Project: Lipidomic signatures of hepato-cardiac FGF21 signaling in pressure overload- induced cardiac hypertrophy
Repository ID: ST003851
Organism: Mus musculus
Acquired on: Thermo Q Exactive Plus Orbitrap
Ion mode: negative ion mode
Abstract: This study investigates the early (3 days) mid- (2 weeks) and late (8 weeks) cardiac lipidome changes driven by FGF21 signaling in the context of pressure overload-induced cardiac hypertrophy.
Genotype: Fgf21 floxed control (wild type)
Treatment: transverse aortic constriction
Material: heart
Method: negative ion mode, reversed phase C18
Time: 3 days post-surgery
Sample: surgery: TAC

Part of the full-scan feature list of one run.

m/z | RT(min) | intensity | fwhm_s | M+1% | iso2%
1326.1884 | 18.59 | 1.3e5 | 3 | 123 | 61
633.5587 | 18.59 | 6.7e4 | 39 | - | -
218.9881 | 18.61 | 1.0e5 | 23 | - | -
164.8383 | 18.61 | 9.0e4 | 3 | - | -
325.1809 | 18.62 | 6.7e4 | 81 | - | -
312.1727 | 18.63 | 8.9e4 | 58 | - | -
207.1383 | 18.69 | 1.4e5 | 121 | - | -
177.8590 | 18.71 | 6.2e4 | 40 | - | -
505.3332 | 18.72 | 8.1e4 | 83 | - | -
218.9880 | 18.73 | 9.9e4 | 4 | - | -
459.3276 | 18.73 | 8.2e4 | 84 | - | -
164.8382 | 18.74 | 8.2e4 | 2 | - | -
222.8839 | 18.75 | 2.0e5 | 5 | - | -
218.9880 | 18.78 | 8.9e4 | 2 | - | -
265.1482 | 18.78 | 7.9e4 | 51 | - | -
311.1640 | 18.78 | 7.7e4 | 48 | - | -
178.8578 | 18.78 | 6.9e4 | 30 | - | -
180.8586 | 18.79 | 9.6e4 | 41 | - | -
297.1534 | 18.82 | 2.1e5 | 65 | - | -
193.8147 | 18.82 | 1.4e5 | 52 | - | -
218.9880 | 18.82 | 9.4e4 | 4 | - | -
164.8383 | 18.82 | 7.5e4 | 3 | - | -
273.1349 | 18.96 | 6.0e4 | 33 | - | -
422.3285 | 18.97 | 1.5e5 | 5 | 26 | -
450.3599 | 18.97 | 7.4e4 | 8 | - | -
197.8514 | 18.98 | 2.3e5 | 3 | - | -
195.8544 | 18.98 | 2.1e5 | 3 | - | -
174.8279 | 18.98 | 1.9e5 | 3 | - | -
187.9409 | 18.98 | 1.7e5 | 11 | - | -
172.8308 | 18.98 | 1.6e5 | 3 | - | -
174.8262 | 18.98 | 1.2e5 | 3 | - | -
217.8777 | 18.98 | 1.1e5 | 2 | - | -
221.0242 | 18.99 | 8.6e4 | 4 | - | -
206.9720 | 19.00 | 1.9e5 | 3 | - | -
294.9506 | 19.00 | 8.1e4 | 9 | - | -
316.9485 | 19.03 | 2.4e5 | 4 | - | -
384.9363 | 19.03 | 2.1e5 | 4 | - | -
396.8916 | 19.03 | 1.3e5 | 6 | - | -
180.9722 | 19.03 | 1.3e5 | 6 | - | -
724.8738 | 19.03 | 7.6e4 | 3 | - | -
668.8421 | 19.03 | 7.4e4 | 4 | 69 | -
316.9435 | 19.03 | 6.5e4 | 3 | - | -
600.8542 | 19.03 | 6.2e4 | 5 | - | -
452.9234 | 19.04 | 1.8e5 | 4 | - | -
520.9106 | 19.04 | 1.8e5 | 4 | - | -
588.8986 | 19.04 | 1.8e5 | 4 | - | -
656.8862 | 19.04 | 1.1e5 | 3 | - | -
329.9024 | 19.05 | 1.2e5 | 9 | - | -
328.9045 | 19.05 | 8.1e4 | 6 | - | -
533.8642 | 19.05 | 6.4e4 | 5 | 35 | -
261.9143 | 19.06 | 1.0e5 | 16 | - | -
465.8768 | 19.06 | 8.3e4 | 7 | - | -
601.8521 | 19.06 | 6.5e4 | 5 | 31 | -
249.9781 | 19.07 | 1.4e5 | 12 | - | -
226.9625 | 19.07 | 8.4e4 | 11 | - | -
173.9251 | 19.09 | 1.9e5 | 5 | - | -
356.9150 | 19.09 | 1.1e5 | 11 | 25 | -
235.9258 | 19.10 | 7.9e4 | 13 | - | -
301.9558 | 19.11 | 1.3e5 | 12 | - | -
546.8179 | 19.11 | 6.1e4 | 13 | - | -
511.8665 | 19.11 | 5.9e4 | 13 | - | -
222.8402 | 19.13 | 2.1e5 | 14 | - | -
192.9279 | 19.13 | 2.1e5 | 9 | - | -
216.8454 | 19.13 | 1.7e5 | 13 | - | -
478.8303 | 19.13 | 1.3e5 | 18 | - | -
243.9134 | 19.13 | 1.1e5 | 12 | - | -
312.8314 | 19.13 | 8.5e4 | 9 | - | -
401.8811 | 19.14 | 2.3e5 | 13 | 33 | 9
197.8557 | 19.14 | 1.8e5 | 4 | - | -
417.8763 | 19.14 | 1.8e5 | 20 | 29 | -
242.9056 | 19.14 | 1.5e5 | 23 | - | -
299.7766 | 19.14 | 1.1e5 | 31 | - | -
157.8997 | 19.14 | 9.9e4 | 22 | - | -
283.7817 | 19.14 | 7.6e4 | 17 | - | -
216.8531 | 19.14 | 7.5e4 | 19 | - | -
213.8508 | 19.14 | 7.3e4 | 21 | - | -
230.8613 | 19.14 | 5.9e4 | 15 | - | -
288.9039 | 19.16 | 8.1e4 | 16 | - | -
627.7588 | 19.16 | 7.0e4 | 15 | - | -
327.8887 | 19.16 | 6.2e4 | 13 | - | -
229.8612 | 19.17 | 2.3e5 | 21 | - | -
201.8485 | 19.17 | 1.1e5 | 22 | - | -
174.9549 | 19.18 | 2.5e5 | 8 | - | -
192.9279 | 19.18 | 2.4e5 | 5 | - | -
183.8550 | 19.19 | 9.5e4 | 8 | - | -
220.8867 | 19.21 | 1.6e5 | 5 | - | -
212.9101 | 19.37 | 2.5e5 | 4 | - | -
266.8619 | 19.39 | 9.3e4 | 2 | - | -
280.9140 | 19.39 | 8.5e4 | 3 | - | -
212.9101 | 19.43 | 2.6e5 | 6 | - | -
220.8868 | 19.45 | 1.5e5 | 12 | - | -
222.8838 | 19.45 | 8.4e4 | 11 | - | -
